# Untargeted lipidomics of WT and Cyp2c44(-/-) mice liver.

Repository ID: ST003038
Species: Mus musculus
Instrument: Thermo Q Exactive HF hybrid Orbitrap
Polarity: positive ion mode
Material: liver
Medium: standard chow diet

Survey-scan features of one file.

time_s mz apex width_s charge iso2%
433 368.425 5.9e6 8 1 -
433 781.578 4.8e6 4 1 18
433 371.316 4.0e6 4 - -
433 526.482 2.8e6 10 1 -
433 570.510 2.5e6 6 1 -
433 608.489 2.2e6 6 1 -
433 702.215 1.9e6 4 - -
433 686.485 1.6e6 11 1 -
433 952.577 1.2e6 6 - -
433 561.451 1.1e6 4 - -
433 740.608 1.1e6 7 - -
433 671.491 1.0e6 9 - -
433 786.565 9.0e5 4 - -
433 480.278 7.8e6 3 1 -
433 498.288 7.6e6 3 1 -
433 738.536 6.9e6 3 1 24
433 666.532 6.1e6 4 1 -
433 376.342 6.1e6 3 - -
433 359.316 3.6e6 3 - -
433 942.644 3.1e6 4 1 -
433 515.315 3.0e6 3 1 -
433 802.560 2.8e6 5 1 -
433 455.373 1.8e6 19 - -
433 523.472 1.8e6 10 1 -
433 682.527 1.6e6 5 - -
433 480.313 1.5e6 2 - -
433 462.268 1.1e6 5 - -
433 838.525 1.1e6 4 1 -
433 502.410 9.9e5 4 - -
433 510.325 8.9e5 4 - -
434 401.341 8.0e6 4 1 -
434 858.530 7.2e6 4 1 -
434 622.505 4.3e6 4 - -
434 814.524 1.7e6 8 1 -
434 670.490 1.4e6 14 - -
434 545.454 1.2e6 8 - -
435 479.373 3.5e6 4 - -
435 626.464 2.7e6 10 1 -
435 398.326 2.5e6 3 - -
435 734.440 9.4e5 3 - -
436 415.355 8.3e6 5 1 -
436 380.329 6.8e6 4 1 -
436 564.463 3.6e6 3 1 -
436 424.342 3.5e6 4 - -
436 610.542 2.8e6 12 1 -
436 547.435 2.7e6 3 - -
436 409.331 2.5e6 6 - -
436 592.494 2.1e6 9 - -
436 392.374 2.1e6 3 1 -
436 376.233 1.9e6 17 - -
436 380.228 1.6e6 7 - -
436 582.510 1.5e6 9 1 -
436 578.479 1.4e6 4 - -
436 316.176 1.3e6 21 - -
436 346.222 1.3e6 14 - -
436 496.473 1.2e6 12 - -
436 580.530 1.1e6 12 - -
436 260.149 1.1e6 50 - -
436 423.347 1.0e6 4 - -
436 514.410 8.9e5 9 - -
436 278.160 8.7e5 20 - -
437 202.216 7.3e6 56 1 -
437 431.313 5.0e6 4 - -
437 378.212 4.5e6 7 1 -
437 334.186 3.8e6 17 1 -
437 477.466 3.7e6 4 1 -
437 318.191 3.4e6 17 1 -
437 362.217 3.4e6 9 1 -
437 495.477 3.0e6 4 - -
437 336.202 2.2e6 17 - -
437 432.383 2.1e6 5 - -
437 468.368 1.8e6 6 - -
437 274.165 1.7e6 35 - -
437 304.175 1.7e6 37 - -
437 427.282 1.5e6 4 - -
437 288.180 1.5e6 36 - -
437 322.186 1.4e6 7 - -
437 420.259 1.4e6 17 - -
437 320.207 1.3e6 11 - -
437 237.083 1.2e6 10 - -
437 374.217 1.2e6 17 - -
437 418.243 1.2e6 17 - -
437 262.165 1.2e6 46 - -
437 332.207 1.1e6 25 - -
437 211.133 1.1e6 85 - -
437 272.149 1.1e6 9 - -
437 227.128 1.1e6 87 - -
437 306.191 1.0e6 15 - -
437 364.233 9.7e5 5 - -
437 482.420 9.1e5 4 - -
438 440.446 4.2e6 4 1 -
438 526.410 2.7e6 7 - -
438 790.525 2.4e6 4 - -
438 452.373 1.6e6 4 - -
438 295.263 1.6e6 5 - -
438 552.534 1.6e6 9 1 -
438 423.420 1.2e6 4 - -
438 302.196 1.1e6 43 - -
438 255.159 8.8e5 66 - -
438 493.461 8.6e5 18 - -
